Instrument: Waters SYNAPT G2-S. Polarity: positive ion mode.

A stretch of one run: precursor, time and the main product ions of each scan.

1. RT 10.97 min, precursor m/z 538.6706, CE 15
Product m/z,Int.
200.863,15
229.040,11
285.052,16
293.175,9
319.929,10
453.242,13
457.367,11
473.189,10
523.136,12
538.677,100

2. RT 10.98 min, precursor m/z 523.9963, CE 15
Product m/z,Int.
185.892,46
188.079,37
189.131,58
214.112,44
219.030,31
298.212,37
393.295,44
489.351,88
508.939,54
523.994,100

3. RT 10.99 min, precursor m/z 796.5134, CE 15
Product m/z,Int.
414.900,69
494.284,75
525.830,53
592.345,84
619.866,45
635.799,59
673.266,59
731.495,92
753.302,47
796.507,100

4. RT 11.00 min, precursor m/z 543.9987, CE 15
Product m/z,Int.
224.970,52
227.030,36
301.071,55
311.180,100
343.129,74
422.090,45
449.201,62
506.316,79

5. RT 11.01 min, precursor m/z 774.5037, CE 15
Product m/z,Int.
158.966,44
253.102,64
280.118,62
514.892,46
573.574,51
660.739,100
708.466,54
708.953,79
709.974,62
739.963,82

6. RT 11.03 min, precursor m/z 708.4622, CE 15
Product m/z,Int.
230.936,2
240.070,2
298.271,3
311.245,2
350.841,2
532.869,3
600.278,3
645.038,2
689.739,2
708.462,100

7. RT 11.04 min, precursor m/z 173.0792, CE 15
Product m/z,Int.
116.061,35
118.069,35
124.981,41
126.008,100
132.080,72
144.097,52
158.101,67
160.107,36
161.095,74

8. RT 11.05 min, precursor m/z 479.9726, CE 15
Product m/z,Int.
135.002,19
148.982,24
239.003,21
286.943,31
315.152,23
411.178,28
412.846,21
441.297,100
441.311,27
464.114,30

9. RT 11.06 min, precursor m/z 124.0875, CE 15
Product m/z,Int.
124.089,100

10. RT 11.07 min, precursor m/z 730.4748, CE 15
Product m/z,Int.
292.876,100
317.170,53
355.023,62
389.221,51
390.842,40
427.264,40
508.672,45
537.757,53
558.374,45
623.946,51

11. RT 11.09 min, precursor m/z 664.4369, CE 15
Product m/z,Int.
278.986,3
334.338,2
422.908,2
456.450,3
483.167,2
514.953,2
603.247,2
623.057,2
634.538,2
664.437,100

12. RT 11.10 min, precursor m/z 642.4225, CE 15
Product m/z,Int.
477.781,1
489.737,1
500.361,1
517.036,1
542.826,1
598.078,1
607.189,1
607.982,1
610.634,1
642.422,100

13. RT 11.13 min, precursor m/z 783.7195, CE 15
Product m/z,Int.
301.024,1
307.108,1
440.172,1
456.875,1
579.721,2
707.372,2
743.884,1
752.481,2
772.886,1
783.721,100

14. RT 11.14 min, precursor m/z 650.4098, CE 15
Product m/z,Int.
174.939,29
186.938,26
271.154,26
312.992,25
320.825,24
320.863,37
389.157,25
473.894,25
620.409,100
650.406,98

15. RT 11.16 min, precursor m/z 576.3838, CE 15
Product m/z,Int.
239.082,2
244.224,1
273.865,1
339.270,1
426.447,2
487.473,1
514.987,1
518.696,1
558.412,2
576.383,100

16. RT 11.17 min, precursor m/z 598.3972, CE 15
Product m/z,Int.
250.062,5
256.967,5
329.248,5
355.338,5
364.370,5
421.390,4
486.116,5
510.246,5
547.897,5
598.395,100

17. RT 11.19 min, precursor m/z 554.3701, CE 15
Product m/z,Int.
218.048,1
224.029,2
289.296,1
310.342,1
385.009,1
420.730,1
471.741,1
496.417,1
544.892,1
554.371,100

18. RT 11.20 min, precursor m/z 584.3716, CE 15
Product m/z,Int.
210.013,55
226.954,100
314.029,49
352.733,60
386.806,81
431.350,47
482.721,98
505.923,60
554.364,55
554.380,66

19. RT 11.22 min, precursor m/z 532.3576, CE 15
Product m/z,Int.
119.934,2
344.976,2
354.015,2
360.087,2
371.766,2
375.182,2
391.220,2
404.236,2
497.879,3
532.357,100

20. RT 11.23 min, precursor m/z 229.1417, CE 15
Product m/z,Int.
132.057,72
161.069,69
174.129,65
177.990,92
184.869,81
188.133,85
190.071,85
190.135,100
192.123,77
212.070,73

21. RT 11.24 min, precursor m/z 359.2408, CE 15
Product m/z,Int.
119.084,9
135.096,8
184.889,11
185.889,6
212.252,6
224.023,9
263.854,9
324.269,10
326.968,12
359.239,100

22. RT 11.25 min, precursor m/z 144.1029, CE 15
Product m/z,Int.
116.062,10
144.102,100

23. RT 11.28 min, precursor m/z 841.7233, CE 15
Product m/z,Int.
295.092,4
507.764,4
574.359,7
591.541,9
591.552,5
643.025,5
644.006,4
696.363,5
824.674,6
841.722,100

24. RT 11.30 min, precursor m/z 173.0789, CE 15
Product m/z,Int.
110.120,36
119.900,27
123.066,42
127.106,35
130.063,26
138.995,100
145.857,33
151.850,44
160.107,27
165.053,42

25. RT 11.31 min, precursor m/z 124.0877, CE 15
Product m/z,Int.
117.305,100
124.087,31

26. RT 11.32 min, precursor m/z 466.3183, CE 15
Product m/z,Int.
103.014,33
122.076,74
153.085,63
223.154,65
389.301,46
408.375,30
409.681,78
434.507,33
458.707,30
466.316,100

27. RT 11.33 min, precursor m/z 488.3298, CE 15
Product m/z,Int.
158.967,100
193.118,37
285.976,63
287.088,60
296.902,46
312.880,44
399.002,46
409.478,56
466.655,39
473.572,56

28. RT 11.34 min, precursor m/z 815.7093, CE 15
Product m/z,Int.
423.702,5
517.782,6
537.215,4
559.465,6
560.477,4
560.757,4
565.519,3
668.980,4
721.489,3
815.709,100

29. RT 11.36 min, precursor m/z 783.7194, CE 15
Product m/z,Int.
262.956,2
301.962,2
348.396,2
417.492,2
418.490,2
560.617,3
682.818,2
684.301,2
727.746,2
783.718,100

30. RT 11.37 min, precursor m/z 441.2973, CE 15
Product m/z,Int.
142.944,68
177.018,92
229.972,78
313.158,81
374.241,97
398.316,86
400.782,100
404.368,84
409.944,84
441.296,82

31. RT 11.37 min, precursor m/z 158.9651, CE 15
Product m/z,Int.
115.942,44
118.061,42
121.080,78
142.067,56
143.073,100
153.989,53

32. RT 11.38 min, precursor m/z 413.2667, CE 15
Product m/z,Int.
169.133,78
181.086,100
345.172,91
413.261,96

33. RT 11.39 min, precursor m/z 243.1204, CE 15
Product m/z,Int.
104.063,44
124.087,100
141.072,30
148.085,27
160.085,23
161.085,33
161.116,23
170.096,21
181.091,24
186.103,45

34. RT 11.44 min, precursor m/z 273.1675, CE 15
Product m/z,Int.
164.064,21
174.131,34
192.120,28
213.089,30
230.142,30
239.139,19
273.167,100

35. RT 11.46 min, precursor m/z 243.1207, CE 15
Product m/z,Int.
144.080,50
147.077,63
148.087,50
169.090,78
174.130,61
181.063,58
184.887,100
200.143,45
202.114,53
203.134,66

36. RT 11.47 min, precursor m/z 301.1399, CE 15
Product m/z,Int.
111.035,77
161.102,38
173.108,38
189.916,41
212.239,49
235.094,38
258.094,100
267.096,56
271.112,54

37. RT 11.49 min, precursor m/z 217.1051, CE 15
Product m/z,Int.
120.085,67
129.064,71
130.022,63
132.072,62
133.949,54
148.889,73
165.130,100
173.115,65
174.103,60
194.817,54

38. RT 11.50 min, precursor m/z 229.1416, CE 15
Product m/z,Int.
146.084,66
148.088,64
161.099,57
174.135,50
180.969,45
184.111,64
187.097,50
187.123,100
190.090,52
197.898,77

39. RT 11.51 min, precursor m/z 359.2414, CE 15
Product m/z,Int.
181.021,5
184.942,5
232.835,6
239.861,4
249.308,6
285.816,4
335.706,6
359.240,100

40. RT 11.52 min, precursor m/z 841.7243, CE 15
Product m/z,Int.
458.522,5
549.488,5
552.495,7
564.654,6
568.276,5
571.771,10
585.483,12
587.498,7
841.721,100
841.737,46

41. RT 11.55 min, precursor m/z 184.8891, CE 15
Product m/z,Int.
110.905,70
136.060,67
136.822,58
137.044,100
154.013,64
156.068,88
156.081,73
159.088,72
167.998,83
173.204,82

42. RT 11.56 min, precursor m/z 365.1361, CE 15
Product m/z,Int.
183.151,100
199.151,84
212.996,52
254.225,73
264.148,59
287.103,84
292.042,91
323.140,55
327.960,93
344.328,91

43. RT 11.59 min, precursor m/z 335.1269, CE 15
Product m/z,Int.
134.097,50
172.090,57
193.088,33
202.859,23
205.844,47
262.984,37
335.123,65
335.131,100

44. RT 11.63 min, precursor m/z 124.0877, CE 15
Product m/z,Int.
100.115,51
124.086,100

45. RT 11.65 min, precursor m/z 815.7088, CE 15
Product m/z,Int.
222.275,9
327.223,7
425.694,7
573.488,7
585.481,7
614.794,8
670.451,7
706.711,8
793.936,13
815.704,100

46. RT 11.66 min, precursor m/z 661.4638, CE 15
Product m/z,Int.
383.145,25
405.226,16
406.820,19
494.342,16
501.158,26
539.083,24
545.420,24
550.823,15
569.397,15
661.461,100

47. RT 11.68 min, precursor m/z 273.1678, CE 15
Product m/z,Int.
125.082,29
130.956,48
139.035,100
185.784,66
187.986,34
193.903,35
200.236,31
247.903,36
263.922,44
273.166,37

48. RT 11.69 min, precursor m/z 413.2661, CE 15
Product m/z,Int.
190.015,39
238.898,33
240.024,46
244.808,49
266.159,41
318.694,42
348.253,53
367.932,100
370.726,34
401.412,74

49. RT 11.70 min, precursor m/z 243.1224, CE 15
Product m/z,Int.
118.066,30
124.084,44
124.090,83
158.095,40
176.054,38
184.887,32
197.115,45
203.093,74
226.010,100
228.104,45

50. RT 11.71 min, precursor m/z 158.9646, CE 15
Product m/z,Int.
105.047,36
143.074,100

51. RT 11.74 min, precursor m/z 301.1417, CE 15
Product m/z,Int.
105.118,58
131.076,63
149.108,100
163.097,91
199.125,77
205.048,33
212.084,40
258.219,53

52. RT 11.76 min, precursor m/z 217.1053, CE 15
Product m/z,Int.
108.996,77
147.081,53
165.157,100
173.054,45
176.116,53
177.199,49
184.080,77
187.110,57
191.212,100
208.180,47

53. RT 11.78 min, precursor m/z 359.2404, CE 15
Product m/z,Int.
119.089,11
154.189,7
159.971,4
269.302,8
282.743,7
313.201,8
334.980,5
342.200,9
350.054,9
359.239,100

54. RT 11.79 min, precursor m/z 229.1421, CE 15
Product m/z,Int.
104.049,40
128.067,38
132.900,100
144.084,86
149.073,44
169.079,52
172.067,52
172.087,38
174.125,46
229.138,38

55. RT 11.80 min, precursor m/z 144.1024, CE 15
Product m/z,Int.
107.061,87
144.105,100

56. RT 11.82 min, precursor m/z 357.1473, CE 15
Product m/z,Int.
104.137,54
117.001,57
124.167,67
129.877,67
191.915,71
258.163,62
275.861,100
310.227,61
339.046,57
357.149,87

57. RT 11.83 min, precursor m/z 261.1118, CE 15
Product m/z,Int.
106.845,41
132.927,41
144.012,67
144.081,100
162.129,49
202.095,69
219.172,62
231.204,38
234.950,95

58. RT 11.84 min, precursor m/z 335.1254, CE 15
Product m/z,Int.
162.095,76
176.115,56
184.888,71
186.091,82
211.102,47
222.146,65
249.118,100
251.137,82
326.003,74
331.297,47

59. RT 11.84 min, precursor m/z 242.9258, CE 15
Product m/z,Int.
108.072,48
124.090,62
143.127,100
149.116,93
157.088,86
189.141,72
200.121,55
214.085,69

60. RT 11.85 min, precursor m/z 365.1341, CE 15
Product m/z,Int.
134.079,66
157.977,62
191.926,59
244.145,100
266.169,72
326.964,66
